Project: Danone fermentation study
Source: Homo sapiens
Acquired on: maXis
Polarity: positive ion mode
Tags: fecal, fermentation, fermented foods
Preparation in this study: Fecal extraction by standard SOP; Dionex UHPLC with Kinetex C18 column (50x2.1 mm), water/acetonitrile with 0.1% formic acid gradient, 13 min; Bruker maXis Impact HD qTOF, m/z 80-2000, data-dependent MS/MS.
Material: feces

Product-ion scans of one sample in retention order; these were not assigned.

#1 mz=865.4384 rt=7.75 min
181.1566 39
201.1681 52
215.1829 40
223.1321 36
315.2929 65
326.9518 40
389.1027 45
401.2894 96
414.3056 44
450.2690 47
472.3669 36
499.2580 36
551.2594 39
551.3175 571
552.3212 135
553.3315 69
556.3351 42
670.3613 49
767.5914 42
769.5663 38
786.9832 44
793.2271 42
861.5721 53
862.0605 39
862.6020 95
863.3759 44
863.5189 999
863.6038 276

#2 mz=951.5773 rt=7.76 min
87.0417 34
89.0601 53
95.0461 37
117.0698 34
133.0847 35
143.0991 38
143.1206 34
185.1915 35
189.0933 35
229.1301 45
233.1724 42
280.3300 61
287.1986 35
329.2506 44
335.4024 53
352.9583 60
411.0684 46
451.3476 42
489.3477 108
490.3501 40
609.3259 72
659.1380 37
681.3481 37
750.6873 49
784.5590 44
935.6198 37
949.6334 56
951.5748 999

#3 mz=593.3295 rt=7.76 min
101.0612 82
102.0639 51
119.0874 51
123.1181 71
126.1199 52
189.0344 56
191.0683 59
207.1283 119
217.1171 75
255.0093 56
257.0162 63
277.2175 89
307.0864 61
311.3089 87
335.2584 58
337.1072 65
385.2820 66
537.2704 326
538.2660 78
557.4972 58
574.9459 65
575.4674 75
590.4074 98
590.4739 52
591.3273 54
591.3986 171
591.4633 63
593.3267 999

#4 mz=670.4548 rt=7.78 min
87.0458 46
99.0800 45
117.0925 75
175.1342 44
186.1192 66
190.1677 53
193.1147 45
215.1437 108
233.1760 52
244.1746 86
321.2603 49
325.1963 146
339.2318 45
349.3876 48
354.2663 58
365.1421 128
366.1472 90
373.2440 45
490.3599 49
517.3163 45
543.3262 45
622.1819 76
622.4050 45
661.4450 52
667.5091 211
667.9800 87
668.4962 221
670.4572 999

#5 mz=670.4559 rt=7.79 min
123.1149 38
161.1315 54
175.1359 82
177.1181 44
203.0929 38
215.1507 39
227.1291 98
302.2052 63
303.1076 41
313.1883 48
325.2034 61
345.2737 41
365.1318 68
414.2868 41
429.1980 53
465.2591 52
533.3004 45
641.3822 49
659.4980 39
659.9769 42
660.9634 42
664.7377 42
665.4407 67
667.4400 118
667.5118 270
667.9749 105
668.5089 171
670.4551 999

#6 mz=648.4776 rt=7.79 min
85.1047 44
108.0878 25
117.0903 261
118.0940 27
137.1045 69
141.1269 25
147.0765 23
149.0237 24
166.1214 25
167.1438 24
169.0273 23
175.1312 158
204.1489 54
216.1256 25
233.1751 80
291.2115 36
303.3219 30
336.9368 23
337.1035 999
338.1065 125
339.1113 28
349.2584 38
544.0596 26
574.3807 24
630.4664 25
641.4064 32
641.9072 34
645.4847 87

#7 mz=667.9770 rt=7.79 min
99.1234 195
117.0914 668
158.0739 175
175.1273 278
186.1094 219
186.1282 156
233.1743 156
244.1681 297
279.0492 205
309.2804 161
311.3007 166
323.2985 151
325.2007 575
331.2302 190
357.2150 156
365.1313 356
366.1429 424
401.2938 171
437.1879 200
546.3918 166
660.0004 214
663.4687 166
664.4040 244
664.5405 195
665.3291 180
665.4437 999
666.4684 604
667.9832 726

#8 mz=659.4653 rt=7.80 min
81.0306 299
87.0429 140
99.0816 146
117.0904 999
118.0929 257
142.9509 107
154.1219 107
175.1333 736
186.1235 569
204.1539 117
213.1747 127
215.1456 329
233.1758 299
244.1682 205
255.1544 153
267.1347 101
273.1779 254
302.2052 107
309.2790 124
321.1841 120
327.2495 104
429.2889 120
614.2322 111
644.7606 111
656.4691 169
657.3189 150
657.4729 306
659.4563 325

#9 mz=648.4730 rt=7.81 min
99.0795 95
108.0852 114
117.0921 225
146.1122 82
175.1349 176
197.0851 29
204.1528 105
233.1763 125
262.1924 53
287.1414 30
337.1049 999
337.1647 31
338.1097 235
349.2598 36
367.2299 32
389.2054 29
407.1358 41
407.3142 45
425.3132 32
436.3118 29
465.3560 35
490.3245 40
511.4245 34
529.3602 37
571.2898 31
629.4962 30
641.3934 29
641.4276 30

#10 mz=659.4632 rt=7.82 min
81.0326 263
101.0943 329
115.0760 173
117.0899 999
127.0411 101
157.1300 104
172.9556 101
175.1341 959
186.1246 450
226.0911 127
233.1723 234
242.1912 115
244.1663 549
273.1895 427
274.6931 101
291.2227 300
302.2127 139
333.3116 141
365.1309 113
389.2488 199
469.2862 104
487.3289 107
505.2968 101
505.3297 150
621.4374 104
656.5492 110
657.4614 107
659.4557 113

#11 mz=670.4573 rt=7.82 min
101.0955 31
117.0922 44
157.1207 36
161.1294 30
175.1288 40
186.1261 64
215.1509 23
233.1768 32
237.1631 24
255.1535 22
302.2050 25
325.2037 33
331.2165 25
360.2448 26
366.1382 26
386.2758 20
505.3440 29
563.3738 29
622.4305 30
627.4531 24
659.4919 20
659.9528 28
660.4875 31
665.4587 25
667.4937 41
667.9723 65
668.5035 78
670.4589 999

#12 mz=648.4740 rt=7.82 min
87.0455 71
99.0835 34
101.0691 21
101.0950 24
108.0127 23
108.0840 40
116.0722 26
117.0912 265
163.0822 26
166.1270 72
175.1350 228
176.1376 35
185.0793 24
195.1505 22
201.1255 24
204.1468 59
224.1724 25
233.1769 88
240.0503 23
261.1396 26
291.2149 42
337.0535 25
337.1042 999
338.1146 87
426.3211 24
541.4542 22
645.3880 37
645.5084 26

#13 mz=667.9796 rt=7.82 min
117.0899 910
163.1122 189
175.1291 432
215.1441 388
233.1571 259
244.1706 527
255.1494 214
273.1864 338
290.1699 204
291.2169 194
300.7402 259
302.2078 199
325.2003 308
331.2161 557
337.1047 328
357.2641 328
365.1371 879
389.2560 348
401.2813 313
437.2370 244
563.3774 303
656.9847 199
659.4713 631
659.9615 358
664.5471 244
665.4351 840
666.4422 388
667.9744 999

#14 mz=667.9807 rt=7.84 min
81.0300 131
117.0898 431
157.1257 144
175.1328 259
186.1256 660
215.1430 262
233.1693 303
244.1694 485
273.1788 121
273.6940 134
325.2010 383
331.2247 147
355.2944 169
357.2601 287
365.1379 565
389.2535 153
390.2545 220
448.3023 131
577.3989 121
604.8658 121
621.4279 316
659.4495 182
659.5142 147
659.9653 182
664.4077 134
665.4395 999
666.4334 393
667.9851 635

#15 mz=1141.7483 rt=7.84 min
87.0421 92
117.0655 53
155.0716 38
175.1199 42
203.1260 36
253.1590 39
313.0969 74
471.3254 40
497.2589 45
505.2133 56
512.2852 47
523.7758 47
559.3373 40
633.4141 35
705.4603 52
905.7143 35
955.8114 50
979.6441 52
992.7884 36
1096.7391 77
1097.9862 36
1137.6388 67
1137.6857 45
1137.7878 47
1138.7695 50
1139.2983 35
1139.5446 96
1141.7482 999

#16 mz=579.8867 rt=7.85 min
81.0706 347
83.0089 285
87.0451 285
107.0874 489
113.0978 336
121.0579 296
123.1153 612
125.1141 316
139.0363 347
139.1129 347
159.0640 275
159.0999 510
186.0057 265
206.0999 296
219.1344 316
234.0690 316
258.1584 408
265.1319 265
266.1033 347
319.2107 316
360.8753 265
541.4520 459
559.4921 581
577.2992 275
577.3835 999
577.4396 550
578.2968 275
578.3851 683

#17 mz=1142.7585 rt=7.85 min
117.0877 78
128.0622 101
181.0960 90
251.1548 87
258.1063 137
297.1855 70
320.1764 78
448.3096 70
453.3755 73
462.2583 90
565.2783 70
579.7823 78
609.4259 78
650.6660 81
684.1544 101
815.3188 104
953.8691 78
968.8858 123
1023.2075 143
1059.6669 87
1095.7401 325
1097.7556 151
1115.9995 117
1127.7911 101
1139.7688 106
1140.5312 146
1140.7683 106
1142.7556 999

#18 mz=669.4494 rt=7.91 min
99.0819 88
115.0735 88
117.0889 248
156.1718 94
175.1289 140
186.1193 127
215.1513 107
232.9845 88
244.1638 215
257.0905 82
278.9820 90
302.2148 98
313.1979 140
335.0581 84
365.0844 92
365.1380 390
407.2054 402
407.3002 84
617.3087 103
633.5676 117
659.4622 127
666.4106 125
666.4874 94
666.9637 123
667.0938 137
667.4629 100
667.5104 300
669.4469 999

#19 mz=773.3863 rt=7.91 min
81.0696 627
87.0447 457
117.0931 677
124.0830 474
125.0056 559
135.0969 880
229.2031 576
260.8710 474
315.1028 982
323.2275 457
337.0956 457
363.1336 491
395.3511 457
415.2292 474
431.1062 542
443.3431 474
463.3087 542
471.3018 593
485.2323 593
488.3536 491
557.4363 559
717.3171 474
769.4918 846
770.4828 999
770.5721 660
770.6088 559
771.4907 559
771.5844 762

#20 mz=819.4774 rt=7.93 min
133.0959 637
138.0765 871
177.1130 637
193.1324 659
205.1938 595
241.0415 701
261.1451 574
279.1579 744
290.1771 701
294.9407 574
401.2817 723
459.2213 637
493.0497 637
503.3447 574
508.3475 723
524.3516 786
537.5592 616
582.4007 595
612.9917 616
679.5594 616
815.4119 616
815.5893 723
815.7151 786
816.5038 680
816.5678 637
817.4508 999
817.5419 892
817.6489 829

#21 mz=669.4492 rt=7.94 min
99.0799 106
117.0869 123
147.1165 79
215.0086 84
215.1453 153
219.0481 93
236.2479 91
253.1864 128
259.1942 79
273.1858 138
278.9830 96
279.2178 91
298.7214 93
302.6868 118
311.2955 89
325.1969 268
365.1338 283
407.2050 145
410.2351 76
505.3457 89
562.3599 113
658.4617 91
666.3592 116
666.4437 288
666.9580 170
667.4613 251
667.5122 293
669.4526 999

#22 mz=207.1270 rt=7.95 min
80.9486 35
83.0606 41
124.0807 63
125.0708 37
125.0882 33
148.0865 291
165.1143 831
166.0986 209
166.1305 84
207.1251 999

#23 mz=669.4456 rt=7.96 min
115.0750 108
117.0878 97
185.1144 103
203.1344 87
226.0372 89
243.1594 100
283.2565 84
311.2862 100
315.2278 92
325.2015 179
339.2556 127
355.2818 100
357.2755 122
365.1353 349
437.2297 108
537.3798 103
563.3749 92
619.6097 87
630.4683 87
658.9866 127
665.4266 100
665.4577 84
666.3538 168
666.4297 190
666.4997 92
666.9809 97
667.4937 130
669.4509 999

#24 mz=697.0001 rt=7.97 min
101.0962 265
108.0900 341
115.0737 295
117.0902 431
153.0915 219
155.1067 242
193.1547 227
196.8745 235
197.1141 272
204.1000 257
233.1772 235
244.1612 424
273.1857 379
335.2233 295
337.1048 325
369.1716 235
425.1663 257
425.3745 250
613.9979 242
662.2186 257
689.0208 288
689.1140 318
693.4694 363
693.5327 250
694.4626 227
695.1356 280
695.4771 447
697.0049 999

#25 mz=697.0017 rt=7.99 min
81.0312 191
117.0885 404
131.0647 122
135.1117 130
175.1513 198
184.8922 122
215.1185 153
215.1451 309
233.1792 164
244.1849 130
255.1571 137
255.1752 149
273.1897 400
301.9901 168
308.2947 118
309.2751 175
349.2535 160
365.1300 156
425.2485 122
459.3205 217
505.3224 141
563.3714 122
693.4821 282
693.5316 187
694.4448 137
694.5407 179
695.4869 141
697.0015 999

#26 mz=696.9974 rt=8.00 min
81.0287 466
102.0856 253
117.0904 876
175.1333 354
181.0836 202
184.9836 219
186.1197 477
215.1434 477
233.1748 337
234.1744 286
244.1664 303
251.1568 326
273.1903 393
282.0234 225
291.2106 382
302.2149 270
306.2833 275
447.2958 326
552.3285 247
688.4758 483
688.9895 196
689.4776 275
693.5312 331
693.5909 258
694.5340 354
695.0175 264
695.4513 365
696.9987 999

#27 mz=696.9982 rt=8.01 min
99.0783 156
101.1002 100
117.0903 425
135.0990 178
159.1320 97
175.1353 444
186.1252 423
197.1564 105
215.1481 253
233.1726 183
244.1645 148
251.1627 100
273.1898 250
302.2105 145
331.2292 232
369.1735 105
389.2486 197
437.2644 102
474.2950 124
503.3258 162
505.3417 105
688.4938 345
688.9885 121
691.8448 100
695.0336 162
695.4157 108
695.4642 116
697.0044 999

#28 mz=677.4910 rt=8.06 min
87.0454 203
99.0815 282
108.0859 147
115.0722 63
117.0887 295
137.1035 128
173.1148 79
175.1319 524
195.1579 71
204.1577 155
211.0020 49
231.1551 60
233.1724 301
262.1955 199
291.2144 189
292.2174 82
337.1075 439
338.1132 52
349.9417 63
365.1370 999
366.1372 322
367.2767 104
407.2960 85
425.3100 75
436.7812 50
560.4921 58
673.4885 58
674.5494 71

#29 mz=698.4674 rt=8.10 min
96.0907 69
101.0239 67
115.0764 149
117.0929 167
175.1352 67
186.1185 72
215.1483 89
221.1306 71
273.1812 194
300.1196 69
302.2120 138
306.2807 111
331.1108 80
447.2987 74
561.3668 80
621.4102 92
622.4155 71
688.4819 116
688.9944 96
695.3652 71
695.4442 118
695.4839 130
695.5605 138
695.9450 107
696.0013 161
696.4943 161
696.5966 71
698.4730 999

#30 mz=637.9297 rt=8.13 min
87.0427 574
117.0932 239
119.0147 133
131.1005 129
149.0989 150
203.1273 178
226.1199 166
230.1492 142
261.1696 190
291.2780 150
316.2058 178
325.1960 599
337.1022 340
338.1053 170
365.1355 166
365.8695 129
385.0027 142
399.2293 162
543.4827 150
583.3934 146
591.3865 154
627.9159 150
628.9581 186
634.4805 162
635.1455 190
635.4109 283
635.4900 275
637.9296 999

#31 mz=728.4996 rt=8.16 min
81.0310 64
87.0423 77
99.0791 38
101.0946 31
115.0757 33
117.0904 150
157.1231 33
175.1349 34
215.1422 31
244.1651 29
291.2165 38
302.7166 46
313.1951 30
331.7263 29
331.8923 38
361.2741 30
397.2941 29
430.2820 29
679.4602 61
724.6003 71
725.4642 31
725.5217 51
725.6064 61
725.8341 52
726.0157 165
726.3892 36
726.5177 68
728.5012 999

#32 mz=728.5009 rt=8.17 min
101.0976 26
108.0858 25
117.0904 69
159.1349 23
175.1319 26
204.1542 28
215.1445 25
244.1626 23
272.1810 17
273.1867 32
337.1064 44
337.2643 19
389.2551 43
412.2785 18
447.2933 21
545.3624 19
717.5266 26
718.0043 26
724.6039 19
724.9798 44
725.4477 25
725.4929 22
725.8313 26
725.9576 32
726.0176 143
726.5233 181
726.5984 29
728.4992 999

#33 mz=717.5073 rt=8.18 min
81.0312 334
87.0450 92
101.0971 99
115.0708 144
117.0907 999
159.1394 94
175.1295 367
176.1383 92
186.1241 332
215.1418 435
233.1751 313
244.1656 386
251.1917 88
255.1604 109
270.7048 144
273.1880 182
277.2219 94
293.1929 94
302.2097 124
331.2181 96
389.2231 103
407.2896 101
445.2619 99
447.2898 193
505.3310 182
621.4153 111
645.4312 105
713.7708 92

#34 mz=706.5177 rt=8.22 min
87.0438 186
99.0778 103
101.0975 86
108.0854 503
115.0734 180
117.0904 725
118.0892 133
137.1060 168
146.1116 96
157.1209 175
166.1267 181
175.1331 999
176.1347 121
204.1554 424
233.1751 573
251.1870 80
262.1969 269
291.2184 215
309.2356 147
320.2456 224
365.1373 837
387.2842 86
425.3040 96
702.9464 106
703.5233 110
703.6296 269
703.9661 123
704.6343 287

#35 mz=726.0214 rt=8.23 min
81.0317 200
101.0949 139
117.0898 538
137.1060 101
175.1325 420
186.1230 149
215.1467 271
233.1749 165
244.1634 145
270.7128 98
273.1868 230
302.2082 183
360.2538 120
389.2627 171
418.2931 101
447.2954 150
563.3660 138
621.3251 102
679.4606 108
717.5016 147
722.5904 289
723.3891 391
723.4777 113
723.5941 251
724.0424 115
724.3914 255
724.4781 396
726.0240 999

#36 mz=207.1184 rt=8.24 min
83.0578 63
124.0902 159
136.9769 63
148.0851 511
149.0876 55
165.1130 999
166.1116 151
167.0772 63
167.0986 85
169.1249 44
188.1139 96

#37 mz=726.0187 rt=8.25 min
99.0800 135
108.0833 104
117.0900 358
157.1246 117
175.1329 301
186.1223 127
215.1442 245
233.1735 196
244.1684 123
273.1854 235
302.2073 90
331.2312 120
389.2486 136
447.3062 172
505.3370 215
563.3690 87
621.4172 194
679.4590 140
717.5090 158
718.0099 135
722.4988 155
722.5936 229
723.3911 386
723.5983 193
724.3851 225
724.4449 136
724.4826 151
726.0237 999

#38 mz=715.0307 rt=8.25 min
81.0305 204
99.0792 235
101.0949 116
115.0704 179
117.0899 999
157.1224 279
175.1304 541
186.1246 484
215.1451 257
233.1709 327
235.1586 201
243.1657 105
244.1646 415
273.1883 260
302.2059 218
331.2313 172
360.7521 111
372.2439 103
389.2484 378
447.2957 209
465.3314 106
505.3327 258
563.3755 437
564.3864 142
621.4155 258
679.4603 263
713.4814 118
713.5303 125

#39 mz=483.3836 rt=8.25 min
101.0563 357
150.0631 442
182.1270 300
208.1043 228
251.1353 556
261.1078 285
267.2017 257
291.1451 228
313.2777 970
327.8224 399
329.2039 456
364.8151 300
376.9648 228
386.3490 357
394.4314 242
464.1276 371
480.3575 357
480.3915 271
481.2775 570
481.3588 999
481.4816 442
481.5522 657

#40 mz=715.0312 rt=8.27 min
81.0321 312
99.0783 412
101.0975 209
115.0771 309
117.0917 999
157.1200 218
175.1324 896
185.1129 203
186.1269 756
214.1369 198
215.1431 721
233.1755 624
244.1667 553
264.1807 209
273.1855 298
291.2157 232
302.2040 209
331.2195 289
331.7329 209
387.2368 258
389.2490 541
445.2740 218
447.2906 323
503.3085 220
505.3409 320
563.3787 395
621.4246 243
679.4599 312

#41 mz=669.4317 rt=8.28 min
87.0437 452
177.1153 71
200.1224 136
204.0905 52
229.1420 91
238.1118 54
258.1573 94
261.0919 51
287.1855 60
299.8004 51
311.2913 105
325.1854 65
364.8071 56
365.1331 157
576.0011 51
599.4267 65
600.4362 94
617.2502 71
646.9257 54
647.4105 74
647.9389 56
666.4435 51
666.4963 49
666.9520 270
667.0450 51
667.4548 333
667.5190 70
669.4316 999

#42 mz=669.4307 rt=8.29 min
87.0437 300
88.0474 34
99.0812 32
115.0748 71
128.8459 33
131.0838 30
169.1138 31
185.1169 41
220.9969 29
237.0497 37
258.1608 76
261.1705 31
317.2691 29
325.1873 66
337.1023 30
365.1366 138
366.1402 61
569.9961 32
599.4321 54
604.4270 45
643.3136 30
646.4057 49
666.6675 45
666.9506 279
667.4493 231
669.4307 999

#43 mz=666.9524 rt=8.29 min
87.0018 97
87.0452 904
101.0594 97
117.0885 171
175.1341 200
186.1210 146
200.1231 122
203.1207 95
229.1487 206
287.6880 100
312.2957 154
312.8615 106
325.1938 133
365.1341 235
371.2526 127
457.2638 149
599.4142 92
600.4385 133
663.3716 95
663.4581 401
663.5163 116
663.5516 106
663.6083 130
664.4767 241
664.5478 257
664.9860 206
665.4362 401
666.9532 999

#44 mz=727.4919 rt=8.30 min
87.0476 76
99.0827 52
117.0906 272
175.1334 123
185.1185 124
215.1454 65
233.1769 70
235.1639 74
243.1549 64
244.1669 116
272.1855 72
302.2030 112
331.2209 57
337.1107 140
414.3020 115
445.2818 52
447.2821 59
503.3210 54
561.3556 63
619.4040 75
621.4108 82
718.0189 57
724.2657 50
724.3945 50
724.4756 166
724.9939 206
725.4908 159
727.4902 999

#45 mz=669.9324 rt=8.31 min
81.0324 87
87.0451 242
101.0626 49
102.9697 56
149.0884 37
200.1194 164
203.1422 41
215.1414 41
233.1856 38
237.8080 37
261.1725 52
287.1818 49
345.2375 36
357.2726 36
365.1343 97
366.1432 36
415.2537 49
473.2764 50
475.3073 36
632.4209 36
664.3369 43
666.4583 40
666.9512 345
667.3842 36
667.4573 247
667.5144 52
667.9667 147
669.9323 999

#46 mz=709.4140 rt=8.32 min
108.0854 24
115.0744 59
117.0886 22
157.1086 19
195.1454 41
279.2326 19
282.2777 21
285.2681 25
294.0831 23
337.0203 26
337.1040 185
338.1078 69
349.2509 20
365.1342 245
366.1375 24
484.3543 19
520.2596 26
523.2222 20
597.2926 30
633.3214 21
651.3412 24
653.3530 101
679.4787 25
694.6738 23
699.4630 24
707.3964 371
707.4583 39
709.4138 999

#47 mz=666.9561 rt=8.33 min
81.0680 60
87.0440 999
117.0919 100
142.0984 62
175.1310 79
186.1150 64
203.1293 121
207.0948 72
258.1682 134
274.9707 66
299.2518 70
316.2025 74
325.1985 109
333.1634 66
357.2682 83
365.1394 172
418.2996 70
551.3261 89
630.4987 74
646.4318 130
653.5737 64
663.4401 140
663.4759 122
663.5550 143
664.5583 134
664.6439 64
665.4340 204
666.9528 709

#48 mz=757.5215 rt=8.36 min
87.0455 14
115.0741 15
117.0908 78
175.1320 47
176.1375 14
186.1236 26
215.1417 50
233.1741 51
244.1689 56
273.1935 20
331.2263 15
365.1339 44
366.1281 24
389.2525 20
505.3335 22
563.3827 16
621.4162 32
680.4890 17
737.5126 14
746.5364 25
747.0271 21
754.5371 16
754.6201 13
754.9688 18
755.0367 153
755.2626 13
755.5517 119
757.5214 999

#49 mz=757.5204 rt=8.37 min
101.1005 11
117.0919 48
118.0979 15
175.1311 42
184.0683 16
186.1211 16
215.1468 25
233.1714 28
244.1305 18
273.1858 19
302.2069 21
331.2288 23
360.2436 15
365.1377 59
389.2499 18
445.2325 14
447.2867 12
553.3947 13
564.3871 16
620.3963 13
621.4131 15
679.4545 25
680.4777 12
737.5149 22
746.5365 18
755.0392 97
755.5548 75
757.5225 999

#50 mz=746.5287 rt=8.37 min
81.0310 100
99.0811 294
115.0751 246
117.0897 633
175.1330 451
176.1374 108
186.1230 274
215.1447 818
233.1728 265
244.1668 314
255.1575 126
273.1897 179
302.2102 251
331.2151 159
389.2539 189
447.2930 450
505.3416 162
545.3633 109
563.3769 228
603.4047 108
621.4135 212
679.4562 211
737.5028 123
743.2157 155
743.5358 112
744.1839 103
744.4786 117
744.8463 999

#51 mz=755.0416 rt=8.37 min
81.0309 216
99.0790 101
101.0982 84
115.0736 83
117.0901 632
175.1320 335
184.0792 84
186.1258 178
233.1781 262
273.1909 210
291.2136 114
302.2099 183
331.2251 198
365.1408 226
366.1271 97
389.2507 132
447.3068 87
505.3516 121
563.3677 164
621.4135 144
679.4545 144
746.5408 106
747.5279 132
751.5243 100
752.5676 150
753.0724 103
753.5148 176
755.0453 999
